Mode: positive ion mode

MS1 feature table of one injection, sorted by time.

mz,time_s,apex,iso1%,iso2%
116.979,166,3.0e0,-,-
159.964,167,7.4e0,-,-
129.045,167,5.1e0,-,-
143.119,167,4.1e0,-,-
242.158,167,1.7e1,-,-
120.086,167,6.7e0,-,-
145.937,168,9.1e0,-,-
100.510,168,4.1e0,-,-
171.149,169,4.1e0,-,-
111.517,169,3.0e0,-,-
128.951,170,2.9e1,-,-
332.211,170,4.1e0,-,-
159.034,171,6.4e0,-,-
149.948,171,2.0e0,-,-
132.105,172,1.4e1,-,-
157.090,172,5.1e0,-,-
112.020,173,1.0e1,-,-
112.964,174,8.1e0,-,-
130.014,174,6.1e0,-,-
268.105,174,2.0e0,-,-
114.975,174,1.4e1,-,-
143.041,174,4.1e0,-,-
186.957,175,2.0e1,-,-
235.164,175,1.5e1,-,-
141.960,175,3.8e1,-,-
158.004,175,1.6e1,-,-
135.102,176,1.5e1,-,-
116.980,177,3.0e0,-,-
149.951,177,5.1e0,-,-
129.041,177,3.0e0,-,-
111.022,178,2.1e1,-,-
189.113,178,2.0e0,-,-
229.159,179,1.8e1,-,-
195.930,179,3.0e0,-,-
157.094,180,8.1e0,-,-
458.252,180,4.1e0,-,-
307.080,181,3.0e0,-,-
499.118,181,1.2e1,-,-
128.035,181,3.0e0,-,-
100.014,182,3.0e0,-,-
